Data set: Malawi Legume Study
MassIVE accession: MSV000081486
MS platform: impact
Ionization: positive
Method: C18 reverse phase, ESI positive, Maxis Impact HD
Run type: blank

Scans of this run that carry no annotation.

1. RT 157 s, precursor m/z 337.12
strong (>30%): 337.10
medium (5-30%): 183.01 218.04 279.12 279.92 282.90 282.99 297.98 301.94 309.07 309.92 314.98 331.22 337.06

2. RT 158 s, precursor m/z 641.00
strong (>30%): 274.82 276.48 279.10 333.83 362.39 454.77 522.38 536.26 581.54 602.03 605.99 623.08 636.82 641.00

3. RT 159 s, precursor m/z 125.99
strong (>30%): 84.97
medium (5-30%): 76.52 83.20 84.05 109.03 120.98
weak (<5%): 92.97 102.98 108.05

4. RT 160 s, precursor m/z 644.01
strong (>30%): 644.01
medium (5-30%): 602.02 641.01 641.51
weak (<5%): 323.24 462.53 463.17 493.27 493.53 521.12 566.94 570.59 571.27 601.57

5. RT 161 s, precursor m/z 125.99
strong (>30%): 84.96
medium (5-30%): 76.52 76.93 102.97

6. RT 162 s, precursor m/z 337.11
strong (>30%): 337.11
medium (5-30%): 135.45 310.92 331.22 335.49
weak (<5%): 109.10 204.02 271.09 277.23 285.12 311.19 314.10 314.22 337.20

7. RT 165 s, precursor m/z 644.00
strong (>30%): 644.01
medium (5-30%): 602.02 622.02 641.00 643.94
weak (<5%): 164.99 215.06 310.96 478.07 481.27 550.44 640.91 641.51 642.45

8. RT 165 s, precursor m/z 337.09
strong (>30%): 337.10
medium (5-30%): 199.15 207.05 234.93 252.94 253.91 276.94 277.95 290.02 294.90 329.20 331.22 335.22 337.20

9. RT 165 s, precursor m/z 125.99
strong (>30%): 84.97
medium (5-30%): 85.00 108.05 109.04 115.51 116.98 125.99
weak (<5%): 102.97 120.98 126.06

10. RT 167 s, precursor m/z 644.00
strong (>30%): 644.01
medium (5-30%): 250.92 267.93 291.54 362.15 518.17 536.52 542.45 579.66 584.82 618.00 638.97 641.51 642.17

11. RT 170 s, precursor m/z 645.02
strong (>30%): 455.98 645.01
medium (5-30%): 83.03 99.99 237.55 325.95 355.22 469.14 490.26 565.52 594.92 602.03 612.65 644.96

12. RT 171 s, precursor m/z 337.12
strong (>30%): 337.10
medium (5-30%): 138.02 199.90 214.50 242.93 261.04 286.99 292.98 307.12 313.21 318.94 320.53 330.92 331.22

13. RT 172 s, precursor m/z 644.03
strong (>30%): 644.01
medium (5-30%): 602.02 641.00
weak (<5%): 147.98 229.04 306.89 384.47 508.49 510.92 513.31 532.99 545.19 558.08 565.92

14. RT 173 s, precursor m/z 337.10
strong (>30%): 337.11
medium (5-30%): 118.04 135.04 204.04 204.72 207.11 228.03 234.93 249.09 252.94 258.90 294.11 331.23 337.00

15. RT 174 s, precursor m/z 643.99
strong (>30%): 644.01
medium (5-30%): 326.99 477.00 537.85 555.89 602.02 603.02 622.02 641.00 641.51 643.95
weak (<5%): 286.00 428.51 440.06

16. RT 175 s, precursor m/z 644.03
strong (>30%): 644.01
medium (5-30%): 267.94 302.85 338.86 341.54 372.39 401.19 463.49 498.88 602.02 604.04 605.49 641.02 641.21

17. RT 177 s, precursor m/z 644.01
strong (>30%): 644.01
medium (5-30%): 622.02 641.00 643.88
weak (<5%): 308.53 327.07 425.39 478.16 485.38 502.15 568.17 591.97 602.01 623.32

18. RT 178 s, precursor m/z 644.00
strong (>30%): 644.01
medium (5-30%): 641.00
weak (<5%): 209.05 318.47 348.49 366.26 412.97 438.63 464.21 503.99 518.00 602.04 640.90 641.50

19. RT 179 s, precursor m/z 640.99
strong (>30%): 602.02 640.90 641.01
medium (5-30%): 178.98 273.95 303.41 328.95 366.49 438.44 448.94 591.37 608.12 622.02 623.02

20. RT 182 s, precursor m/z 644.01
strong (>30%): 644.01
medium (5-30%): 353.96 462.14 602.01 641.01 642.01 643.94
weak (<5%): 288.49 434.90 448.34 528.90 550.13 559.61 568.23

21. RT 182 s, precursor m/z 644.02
strong (>30%): 644.01
medium (5-30%): 331.21 332.79 388.14 515.69 564.73 602.03 608.14 641.01
weak (<5%): 173.02 379.57 618.97 622.01 641.49

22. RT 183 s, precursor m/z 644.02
strong (>30%): 644.01
medium (5-30%): 602.02 622.03 641.00 641.52
weak (<5%): 255.98 265.02 291.94 502.00 534.13 545.41 555.82 566.58 570.78

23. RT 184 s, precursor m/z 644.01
strong (>30%): 644.01
medium (5-30%): 355.53 373.23 422.29 429.00 469.36 495.03 533.70 540.81 544.05 572.54 602.02 641.00
weak (<5%): 405.93

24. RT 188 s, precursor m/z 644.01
strong (>30%): 644.01
medium (5-30%): 154.94 351.97 439.42 474.54 559.61 602.03 638.56 641.00
weak (<5%): 140.09 163.00 273.49 405.51 519.22

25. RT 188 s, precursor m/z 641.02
strong (>30%): 141.16 160.93 183.96 204.98 293.07 294.57 384.01 429.20 521.65 558.74 566.81 602.02 623.06 641.01

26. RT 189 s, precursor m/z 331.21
strong (>30%): 331.21
medium (5-30%): 74.94 101.06 110.98 134.98 149.06 168.03 223.03 254.94 305.14 313.19 316.89 329.15 329.19

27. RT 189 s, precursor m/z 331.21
strong (>30%): 331.21
medium (5-30%): 83.09 136.96 166.98 217.16 247.10 251.01 274.18 281.06 292.14 298.81 320.56 329.20 331.03

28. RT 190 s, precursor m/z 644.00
strong (>30%): 644.01
medium (5-30%): 209.99 282.99 350.33 351.01 359.86 386.95 435.95 444.30 496.03 530.98 614.63 639.98 641.01

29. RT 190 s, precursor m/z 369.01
strong (>30%): 347.51 348.51 357.50
medium (5-30%): 76.98 243.94 297.68 301.03 318.49 327.23 328.50 338.51 339.22 349.00 353.25

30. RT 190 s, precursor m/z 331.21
strong (>30%): 331.21
medium (5-30%): 149.06 186.99 190.02 232.89 242.11 242.97 243.09 244.97 281.03 287.97 289.11 293.06 308.91

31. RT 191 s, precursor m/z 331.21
strong (>30%): 331.21
medium (5-30%): 98.98 137.01 149.06 176.96 190.10 219.95 228.89 258.40 266.92 271.93 318.93 329.20 330.94

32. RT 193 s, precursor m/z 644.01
strong (>30%): 644.01
medium (5-30%): 245.92 345.66 429.05 450.38 493.84 564.01 576.95 584.40 602.02 620.88 626.87 641.01 643.91

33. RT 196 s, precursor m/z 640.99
strong (>30%): 641.01
medium (5-30%): 322.96 379.93 398.89 409.41 441.21 458.04 562.02 581.98 589.94 592.58 595.00 602.02 638.33

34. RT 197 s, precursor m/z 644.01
strong (>30%): 644.01
medium (5-30%): 218.94 218.96 342.96 367.49 379.90 396.92 431.41 455.93 468.41 555.68 602.03 641.00 643.94

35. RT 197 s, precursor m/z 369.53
strong (>30%): 338.50 348.51 357.51
medium (5-30%): 238.76 274.93 288.48 297.49 327.49 328.50 337.50 340.00 347.51 348.45 349.00

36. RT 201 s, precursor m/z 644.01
strong (>30%): 644.00
medium (5-30%): 205.97 248.08 250.94 263.12 291.82 330.84 331.88 385.97 431.29 444.98 602.03 623.35 641.01

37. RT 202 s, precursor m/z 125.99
strong (>30%): 84.96
medium (5-30%): 102.98 120.98
weak (<5%): 115.97 126.06 126.13

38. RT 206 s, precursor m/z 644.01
strong (>30%): 644.01
medium (5-30%): 221.90 351.23 565.66 602.02 640.96 641.00 641.34 641.50
weak (<5%): 165.08 319.07 488.79 529.32 600.76

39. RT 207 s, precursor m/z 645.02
strong (>30%): 220.96 240.92 267.17 301.99 473.19 562.60 581.97 590.38 608.93 620.77 622.01 623.03 634.57 641.51

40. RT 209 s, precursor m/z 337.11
strong (>30%): 337.11
medium (5-30%): 110.99 125.09 186.00 209.63 237.11 268.91 279.11 296.05 303.69 309.44 315.01 319.23 328.93

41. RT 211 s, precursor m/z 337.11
strong (>30%): 337.10
medium (5-30%): 97.10 124.08 134.99 226.41 243.95 250.95 280.07 288.01 331.21 337.21
weak (<5%): 225.98 283.93 316.97

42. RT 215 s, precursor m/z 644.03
strong (>30%): 644.01
medium (5-30%): 285.95 317.09 329.18 333.21 348.94 415.97 477.97 498.24 571.08 595.51 641.01 643.79 644.29

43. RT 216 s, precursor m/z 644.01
strong (>30%): 644.01
medium (5-30%): 274.02 317.49 420.42 451.99 514.84 562.22 602.03 617.97 626.22 641.02 641.79 643.94
weak (<5%): 504.55

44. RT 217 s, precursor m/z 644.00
strong (>30%): 644.02
medium (5-30%): 281.96 304.98 309.68 375.00 378.94 390.51 450.00 562.01 602.03 622.04 641.00 641.50
weak (<5%): 340.22

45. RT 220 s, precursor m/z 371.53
strong (>30%): 338.51 347.50 348.50 357.51 358.00
medium (5-30%): 157.00 297.49 307.49 308.48 328.50 329.53 348.01 349.01 350.52

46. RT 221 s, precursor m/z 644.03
strong (>30%): 644.01
medium (5-30%): 232.97 233.92 275.98 295.49 332.87 344.38 416.90 432.48 575.94 576.48 602.02 622.03 641.02

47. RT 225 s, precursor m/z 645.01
strong (>30%): 195.02 293.17 390.72 390.98 407.01 456.92 465.53 475.32 528.74 529.14 545.52 582.06 641.51 645.02

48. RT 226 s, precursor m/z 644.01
strong (>30%): 644.01
medium (5-30%): 227.01 251.16 272.95 310.87 339.22 378.44 434.00 491.99 495.51 551.57 602.03 641.01 643.96

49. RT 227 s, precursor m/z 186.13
strong (>30%): 127.10 163.12
medium (5-30%): 90.95 98.07 106.86 117.07 117.99 135.09 145.11 162.01 163.94 181.02 181.13 186.13

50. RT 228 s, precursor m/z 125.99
strong (>30%): 84.96
medium (5-30%): 102.97 102.99 120.99 122.52 126.07

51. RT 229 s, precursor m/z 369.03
strong (>30%): 338.50 347.51 348.50 357.50
medium (5-30%): 243.94 259.24 276.48 285.50 292.98 297.49 307.49 337.51 349.01 356.51

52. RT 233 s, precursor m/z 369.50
strong (>30%): 338.50 347.50 348.50
medium (5-30%): 212.98 229.92 265.40 276.48 327.50 328.50 334.94 338.95 339.22 357.51 369.35

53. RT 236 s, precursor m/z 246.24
strong (>30%): 246.25
medium (5-30%): 88.08 204.98 216.00 219.08 228.23 244.05
weak (<5%): 84.96 106.10 121.07 124.09 202.22 212.46 230.99

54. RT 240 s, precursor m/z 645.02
strong (>30%): 173.10 173.99 338.22 436.11 551.05 590.58 599.94 618.94 645.01
medium (5-30%): 342.83 362.48 365.89 536.58 644.78

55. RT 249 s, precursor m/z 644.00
strong (>30%): 644.00
medium (5-30%): 148.07 276.90 309.97 346.25 355.96 357.01 488.45 504.39 561.27 602.03 604.29 640.36 641.01

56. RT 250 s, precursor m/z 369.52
strong (>30%): 328.50 348.50 357.51
medium (5-30%): 254.93 288.49 297.49 317.49 328.71 337.50 338.51 347.47 347.51 348.45 369.35

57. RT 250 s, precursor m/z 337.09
strong (>30%): 337.11
medium (5-30%): 83.01 129.48 136.92 157.51 224.95 229.00 232.93 252.49 277.12 300.92 301.99 324.15 332.22

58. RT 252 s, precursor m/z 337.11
strong (>30%): 337.10
medium (5-30%): 143.06 160.26 167.03 205.16 259.92 270.10 283.14 294.95 312.92 317.73 327.15 335.18 336.97

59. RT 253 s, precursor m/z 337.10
strong (>30%): 337.11
medium (5-30%): 190.97 195.01 219.07 237.99 266.06 271.00 277.54 282.96 287.13 288.93 292.88 294.90 331.21

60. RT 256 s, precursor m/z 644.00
strong (>30%): 644.01
medium (5-30%): 122.23 227.18 253.56 345.90 361.93 434.80 524.98 549.56 557.55 561.98 602.03 605.11 632.20

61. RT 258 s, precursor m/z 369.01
strong (>30%): 338.50 348.51 357.51
medium (5-30%): 121.11 147.12 216.19 271.93 275.17 328.50 334.01 337.52 339.50 347.51 369.35

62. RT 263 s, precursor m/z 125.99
strong (>30%): 84.97
medium (5-30%): 102.97 114.03 120.98 126.07

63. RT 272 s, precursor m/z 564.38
strong (>30%): 124.46 125.86 245.94 273.05 293.99 297.88 327.94 497.48 510.44 527.12 528.95 543.14 561.06 564.38

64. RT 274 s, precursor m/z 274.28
strong (>30%): 274.28
medium (5-30%): 89.08 133.98 150.85 217.12 219.05 224.95 234.95 244.41 250.94 256.26 261.58 263.54 267.92

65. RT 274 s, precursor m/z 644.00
strong (>30%): 644.01
medium (5-30%): 115.97 117.99 163.02 321.05 340.51 459.95 488.69 562.04 571.34 623.08 640.95 641.70 643.95

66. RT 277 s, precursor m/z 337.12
strong (>30%): 337.11
medium (5-30%): 98.99 128.03 153.03 251.96 269.01 278.97 288.89 295.97 298.18 313.20 330.91 331.21 337.22

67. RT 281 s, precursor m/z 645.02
strong (>30%): 645.02
medium (5-30%): 302.84 327.01 349.89 420.97 455.76 509.02 526.68 547.66 564.12 579.23 596.30 603.02 642.76

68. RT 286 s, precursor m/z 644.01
strong (>30%): 644.01
medium (5-30%): 120.09 148.44 167.03 228.93 308.92 323.65 326.55 357.21 484.79 553.71 582.01 612.91 643.90

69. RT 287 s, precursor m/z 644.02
strong (>30%): 644.02
medium (5-30%): 212.97 249.00 259.42 281.58 369.64 389.83 435.84 508.80 548.52 557.98 602.00 640.99 642.51

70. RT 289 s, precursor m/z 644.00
strong (>30%): 644.02
medium (5-30%): 197.02 250.02 314.95 339.03 377.05 462.87 524.46 600.99 601.03 617.03 639.34 641.00 643.91

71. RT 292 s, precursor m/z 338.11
strong (>30%): 132.94 247.90 311.17 332.95 338.11
medium (5-30%): 133.00 216.82 219.06 241.12 273.00 277.14 330.17 333.97 336.12

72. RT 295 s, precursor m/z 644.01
strong (>30%): 644.01
medium (5-30%): 157.02 168.94 297.49 313.27 330.21 338.23 357.22 534.00 541.53 573.62 593.02 630.56 640.99

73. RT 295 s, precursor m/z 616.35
strong (>30%): 243.94 245.94 246.92 247.94 248.92 274.93 285.95 287.95 289.95 331.95 393.97 475.99 477.99 540.01

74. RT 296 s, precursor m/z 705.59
strong (>30%): 184.08 644.01
medium (5-30%): 222.00 291.03 363.01 379.54 482.80 540.02 567.01 593.57 615.03 663.03 703.58 705.60

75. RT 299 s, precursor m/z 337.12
strong (>30%): 337.10
medium (5-30%): 153.02 201.17 251.09 259.07 261.05 285.13 291.10 293.13 295.46 311.08 314.21 331.21 337.05

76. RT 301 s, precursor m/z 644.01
strong (>30%): 644.01
medium (5-30%): 141.06 159.01 179.00 195.49 235.01 265.26 300.69 360.25 372.04 431.02 443.01 579.39 602.98

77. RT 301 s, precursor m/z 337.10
strong (>30%): 337.11
medium (5-30%): 80.95 86.10 99.99 137.23 212.97 226.46 249.97 252.07 261.27 262.04 262.60 276.90 331.22

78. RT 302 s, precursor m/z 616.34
strong (>30%): 212.92 229.92 243.94 245.94 247.93 254.93 265.95 285.96 309.95 331.95 393.97 413.98 477.98 540.00

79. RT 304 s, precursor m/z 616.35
strong (>30%): 227.93 229.92 245.94 267.94 274.93 287.95 289.94 311.95 331.95 393.97 455.99 477.99 540.01 558.02

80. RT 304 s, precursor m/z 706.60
strong (>30%): 184.07 644.01
medium (5-30%): 125.01 172.96 185.08 259.05 399.00 475.67 563.50 604.82 622.00 645.00 703.58 706.61

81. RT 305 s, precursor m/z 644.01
strong (>30%): 644.01
medium (5-30%): 169.97 187.15 263.06 365.01 471.10 496.55 516.96 523.18 524.71 535.41 557.00 604.01 641.41

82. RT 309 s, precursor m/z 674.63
strong (>30%): 117.08 136.93 159.09 198.90 284.37 330.05 404.25 469.52 554.51 560.17 604.59 644.04 645.14 674.51

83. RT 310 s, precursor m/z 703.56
strong (>30%): 184.08
medium (5-30%): 185.08 384.22 573.97 644.02 660.02
weak (<5%): 167.51 171.03 351.74 397.06 467.02 486.98 563.50 621.07

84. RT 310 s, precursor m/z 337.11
strong (>30%): 337.11
medium (5-30%): 136.94 177.00 271.52 286.53 290.32 299.90 300.93 303.71 322.83 323.53 330.93 331.16 331.22

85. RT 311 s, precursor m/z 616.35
strong (>30%): 245.94 247.94 254.93 267.94 269.94 274.94 287.95 329.96 331.95 351.96 413.98 477.99 558.01 616.34

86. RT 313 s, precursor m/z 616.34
strong (>30%): 210.92 243.94 245.94 246.92 274.93 286.06 287.94 289.94 309.95 329.96 475.99 477.99 540.01
medium (5-30%): 247.94

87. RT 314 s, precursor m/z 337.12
strong (>30%): 337.10
medium (5-30%): 113.10 117.00 211.04 247.10 258.89 269.46 294.16 294.92 303.08 331.22 333.23 336.75 337.30

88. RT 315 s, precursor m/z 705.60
strong (>30%): 184.08 705.59
medium (5-30%): 185.08 451.24 563.51 644.01 645.03 703.62
weak (<5%): 169.10 303.19 423.50 469.24 635.84 703.46

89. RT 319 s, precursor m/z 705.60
strong (>30%): 184.08
medium (5-30%): 185.08 563.50 644.00 703.57 705.59
weak (<5%): 184.02 422.81 530.65 566.53 588.46 618.99 666.84 685.11

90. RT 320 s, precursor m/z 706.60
strong (>30%): 184.07
medium (5-30%): 563.51 644.01 703.58 706.58
weak (<5%): 86.10 125.01 225.97 299.14 537.94 703.50

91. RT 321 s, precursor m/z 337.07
strong (>30%): 337.11
medium (5-30%): 118.00 174.95 224.95 236.75 248.13 292.38 296.26 325.03 326.29 331.21 334.28 337.17 337.24
